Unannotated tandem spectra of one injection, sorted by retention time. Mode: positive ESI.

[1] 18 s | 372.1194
m/z,intensité
282.0873,5
263.0613,8
245.0516,7
239.0584,4
221.0500,8
204.0413,5
203.0398,20
194.9671,3
193.0544,12
192.0551,100
191.0394,4
185.0306,14
184.0478,10
183.0502,53
175.0441,5
174.0434,18
173.0292,18
167.0173,4
163.0441,4
162.0443,19
161.0293,11
157.0442,3
156.0439,12
155.0200,8
154.0407,3
153.0392,19
148.0403,4
147.0398,22
145.0491,10
144.0322,8
143.0200,8
141.0386,3
138.0345,13
132.0342,6
127.0384,12
85.0281,4

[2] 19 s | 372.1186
m/z,intensité
263.0615,10
245.0509,6
239.0600,7
221.0523,11
215.0401,6
205.0403,5
204.0412,6
203.0403,20
201.0631,4
194.9648,5
193.0549,12
192.0551,100
191.0394,5
185.0289,17
184.0505,9
183.0500,60
175.0372,6
174.0445,21
173.0285,21
165.0414,5
162.0439,17
161.0311,16
156.0437,14
155.0193,12
153.0395,20
148.0374,4
147.0397,18
145.0485,8
144.0345,8
143.0191,7
141.0386,4
138.0338,13
132.0348,7
127.0385,11
85.0292,6
73.0297,4

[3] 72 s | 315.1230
m/z,intensité
150.0630,12
149.0587,100
105.0334,25

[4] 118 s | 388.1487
m/z,intensité
311.1001,54
293.0906,100
237.0284,39
213.0759,27
145.0496,26
133.0362,34
115.0409,67
85.0290,43

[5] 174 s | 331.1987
m/z,intensité
167.0347,28
150.0630,12
149.0596,100
149.0249,5
139.0418,4
115.0504,4
105.0340,23
86.0972,24
85.0302,5

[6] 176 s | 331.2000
m/z,intensité
150.0623,10
149.0590,100
149.0245,5
143.1146,5
105.0320,22

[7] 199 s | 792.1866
m/z,intensité
774.2266,12
773.2133,35
709.1303,9
692.1313,8
691.1183,26
675.1564,9
667.1096,12
649.1143,10
634.1454,10
633.1401,43
615.1310,20
613.1653,9
612.1611,24
611.1604,95
594.1511,30
593.1487,93
577.0833,10
576.1459,11
575.1385,43
565.0834,12
557.1313,19
548.0782,15
547.0758,55
545.1287,26
529.0706,16
515.1217,31
492.1227,31
491.1174,100
461.1114,24
449.1054,9
421.0447,18
413.0867,9
403.0342,25
385.0161,8
353.0663,11
329.0648,20

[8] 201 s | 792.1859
m/z,intensité
774.2188,9
773.2050,15
709.1331,13
691.1207,24
675.1521,30
667.1124,11
649.1121,10
634.1514,11
633.1437,77
615.1328,42
613.1675,11
612.1577,23
611.1592,74
594.1574,21
593.1495,72
589.0865,9
576.1513,11
575.1392,37
558.1310,9
557.1245,12
547.0762,35
546.1388,12
545.1292,21
529.0536,9
516.1188,12
515.1153,33
492.1165,20
491.1168,100
471.0956,23
461.1132,17
453.0763,10
449.1017,10
421.0448,26
403.0343,14
395.0776,13
329.0625,20

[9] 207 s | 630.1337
m/z,intensité
611.1594,7
547.0760,9
529.0687,20
513.1030,12
505.0658,12
472.0948,7
471.0905,57
469.0429,7
454.0836,5
453.0798,33
450.1094,9
449.1069,32
445.0468,17
434.0417,6
433.0428,16
432.1029,8
431.0988,38
427.0344,8
422.0460,7
421.0452,45
415.0345,7
414.0895,9
413.0865,31
404.0385,8
403.0338,52
396.0782,6
395.0779,18
385.0253,14
383.0775,16
367.0120,8
354.0703,8
353.0655,47
330.0688,17
329.0649,100
300.0602,6
299.0561,31

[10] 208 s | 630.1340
m/z,intensité
565.0820,5
547.0754,9
529.0668,14
513.0995,15
505.0658,12
487.0542,7
472.0948,9
471.0906,42
454.0811,7
453.0792,32
450.1114,9
449.1081,39
445.0416,15
433.0458,13
432.1011,8
431.0987,33
427.0328,12
422.0484,8
421.0431,39
415.0346,8
413.0862,30
404.0354,8
403.0340,54
395.0753,18
386.0261,5
385.0233,13
384.0801,5
383.0741,22
381.0586,6
367.0156,7
354.0683,9
353.0659,40
330.0669,22
329.0661,100
300.0595,5
299.0559,35

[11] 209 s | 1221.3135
m/z,intensité
613.1663,4
612.1638,17
611.1606,55
451.1131,4
450.1111,20
449.1080,100
432.1013,7
431.0973,29
413.0867,9
395.0774,4
383.0757,8
353.0662,9
330.0688,4
329.0653,21

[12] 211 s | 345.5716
m/z,intensité
341.0632,12
330.0742,18
329.0667,100
323.0536,7
313.0653,12
311.0553,10
300.0583,8
299.0566,18
287.0539,11
274.0448,28
265.0352,10
237.0274,14
229.0282,12
221.0295,11
219.0184,14
217.0246,15
211.0279,11
209.0143,12
205.0273,9
203.0248,8
201.0055,9
196.0234,14
190.9984,10
187.1438,22
177.0065,8
163.0760,26
146.9976,9
134.9937,10
116.9853,13
105.0330,23
103.0398,8
98.9762,19
97.0294,8
85.0306,10

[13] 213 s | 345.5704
m/z,intensité
341.0654,18
330.0667,27
329.0648,100
311.0522,12
300.0586,17
299.0545,12
274.0413,17
217.0254,14
205.0259,18
196.0207,21
195.0331,17
181.0487,25
177.0065,14
163.0753,36
160.0836,11
158.9943,10
105.0330,41
98.9747,18

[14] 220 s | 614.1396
m/z,intensité
513.0723,9
497.1076,19
456.0950,9
455.0955,51
449.1067,18
437.0844,36
433.1107,23
432.1017,8
431.0982,30
429.0520,10
419.0757,7
415.1012,18
414.0865,8
413.0871,29
411.0406,7
405.0498,27
399.0382,8
397.0934,16
395.0746,20
387.0398,34
383.0774,23
379.0785,12
369.0281,12
367.0808,14
365.0663,14
354.0696,11
353.0658,47
338.0764,7
337.0700,21
330.0688,21
329.0653,100
314.0752,11
313.0711,56
300.0571,7
299.0554,39
283.0585,19

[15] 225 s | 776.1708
m/z,intensité
761.1690,6
757.1927,12
694.1138,9
693.1158,22
675.1071,14
659.1378,15
657.0889,9
505.0663,12
487.0575,12
471.0909,29
469.0430,6
454.0787,7
453.0775,24
450.1129,9
449.1073,36
445.0461,13
435.0673,5
433.0456,6
432.0979,8
431.0958,34
427.0325,17
421.0454,18
413.0866,16
403.0350,30
395.0746,11
385.0233,10
383.0749,10
354.0674,5
353.0656,23
330.0694,14
329.0652,71
309.0968,12
299.0538,10
291.0863,11
148.0449,11
147.0439,100

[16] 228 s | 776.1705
m/z,intensité
776.1625,8
761.1711,10
758.1958,10
757.1897,10
694.1190,10
693.1134,23
675.1016,14
660.1287,9
659.1357,25
611.1738,8
505.0610,11
487.0497,10
472.0832,9
471.0886,58
454.0800,18
453.0801,43
449.1061,40
445.0461,9
432.1010,14
431.1001,30
427.0320,10
421.0462,20
413.0860,49
403.0320,38
395.0710,12
383.0804,22
381.0610,9
367.0116,11
353.0665,21
330.0683,18
329.0680,79
309.0972,18
299.0560,14
291.0872,19
148.0454,14
147.0435,100

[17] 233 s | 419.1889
m/z,intensité
419.1884,100
417.2083,11
415.0357,4
403.0345,9
389.0487,2
385.0257,2
321.1232,6
237.0276,2
227.0839,4
163.0350,2
148.0453,2
147.0425,28
120.0785,3
119.0506,2

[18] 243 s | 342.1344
m/z,intensité
325.0988,4
283.0974,3
224.0676,3
223.0658,5
222.0777,35
206.0534,9
205.0501,100
204.0682,8
193.0489,4
187.0385,3
179.0325,5
177.0516,5
163.0775,10
147.0455,9
105.0331,21

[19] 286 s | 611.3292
m/z,intensité
413.0844,4
353.0607,4
346.2674,5
345.2630,16
329.2616,3
329.0660,14
328.2577,22
327.2522,100
327.1830,4
300.0501,3
299.0537,3
254.2188,6
253.2149,18
236.2093,5
235.2041,16
217.1941,16
153.1279,4
137.1342,5
136.1169,3
135.1154,4
127.0389,7
121.1002,4
111.1160,4
109.1012,3
97.1015,3

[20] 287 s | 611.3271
m/z,intensité
431.0933,4
395.0737,4
353.0610,6
345.2634,13
330.0691,4
329.0691,6
328.2574,23
327.2536,100
309.2395,5
299.0545,7
254.2209,6
253.2163,22
235.2065,16
217.1927,10
147.1196,6
135.1174,9
119.0865,4

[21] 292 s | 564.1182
m/z,intensité
559.0928,4
541.0744,3
366.0585,7
365.0550,37
348.0479,6
347.0438,37
330.0390,4
329.0323,17
323.0446,8
321.0623,3
311.0231,5
305.0331,4
303.0544,5
295.0577,8
274.0788,22
273.0752,100
153.0184,22
147.0441,19

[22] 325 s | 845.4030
m/z,intensité
503.2834,7
485.2610,5
274.2459,5
273.2429,22
256.2358,21
255.2319,100
249.0595,10
238.2223,12
237.2220,38
232.0509,4
231.0495,21
220.2181,3
219.2100,18
213.0349,6
199.1682,5
171.1722,4
167.1425,3
149.1298,4
145.0504,13
143.1073,4
139.1117,5
127.0380,20
105.0179,5
85.0283,4

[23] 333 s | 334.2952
m/z,intensité
313.2002,5
150.0645,10
149.0587,100
105.0331,30

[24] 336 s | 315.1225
m/z,intensité
150.0622,11
149.0596,100
106.0354,5
105.0344,26

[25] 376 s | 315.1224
m/z,intensité
150.0633,11
149.0599,100
106.0385,3
105.0344,42

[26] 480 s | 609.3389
m/z,intensité
609.3414,100
329.0632,10
299.0590,5

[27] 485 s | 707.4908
m/z,intensité
707.4931,100
365.1336,3
291.2301,2
247.2059,2

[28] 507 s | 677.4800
m/z,intensité
677.4836,100
366.1407,6
365.1356,23
338.1151,4
337.1057,14

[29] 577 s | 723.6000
m/z,intensité
723.6003,100
598.4902,5
597.4806,11
595.4756,4
337.0972,3

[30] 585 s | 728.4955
m/z,intensité
728.4979,100
599.4994,7
337.1056,15
331.2079,5
184.0737,5

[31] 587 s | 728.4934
m/z,intensité
728.4943,74
599.5028,5
579.2766,4
563.3753,5
505.3313,4
413.2679,4
339.1187,4
338.1087,20
337.1050,100
233.1871,4

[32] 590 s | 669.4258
m/z,intensité
669.4261,100
667.4020,13
646.9377,5
646.4287,11
591.3623,6
337.0990,5
311.2849,8
87.0452,10

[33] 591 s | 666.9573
m/z,intensité
646.9351,90
341.1934,72
87.0437,100

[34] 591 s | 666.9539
m/z,intensité
665.4291,77
646.9305,68
646.4339,100
87.0435,73

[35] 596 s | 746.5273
m/z,intensité
744.4645,7
743.4652,6
711.3790,10
710.3848,39
709.3809,100
679.4727,5
663.4697,4
620.4719,8
619.4644,23
618.4645,6
617.4500,7
603.5385,11
602.5254,10
597.4896,5
573.4928,12
505.3370,5
447.2888,7
337.1032,5
186.1243,6
157.1033,6
148.9969,19

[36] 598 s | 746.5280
m/z,intensité
744.4757,6
743.4636,10
711.3810,12
710.3867,31
709.3765,100
621.4296,4
620.4679,9
619.4680,16
618.4547,5
617.4508,9
602.5212,9
601.5121,5
597.4857,6
595.4798,4
573.4863,7
563.3787,5
505.3355,9
447.2956,9
389.2580,8
184.0750,5
175.1347,6
148.9970,25
117.0904,8

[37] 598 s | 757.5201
m/z,intensité
757.5203,82
755.4532,10
713.3823,4
629.4323,6
505.3347,4
185.0757,6
184.0736,100

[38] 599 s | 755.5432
m/z,intensité
713.3830,6
712.3846,18
711.3838,49
630.4549,3
629.4386,7
563.3789,7
389.2477,4
184.0729,100
157.1016,3

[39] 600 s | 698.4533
m/z,intensité
698.4495,100
675.9519,6
675.4490,8
649.4167,4
575.5044,9
573.4649,3
533.3376,3
337.1111,4
200.1254,3
87.0462,5

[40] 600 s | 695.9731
m/z,intensité
676.4447,75
675.4490,100
525.4028,69
475.2798,89
311.2888,69
262.2522,75
87.0455,93

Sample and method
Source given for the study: food metagenome
Instrument: maXis
Study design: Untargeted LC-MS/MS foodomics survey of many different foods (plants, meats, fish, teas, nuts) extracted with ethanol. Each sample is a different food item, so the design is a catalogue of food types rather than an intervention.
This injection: setting: food; method: C18 RP-UHPLC, positive mode, Bruker maXis Impact; material: lemon cucumber; extract: ethanol; food type: Cucumber_raw
Project: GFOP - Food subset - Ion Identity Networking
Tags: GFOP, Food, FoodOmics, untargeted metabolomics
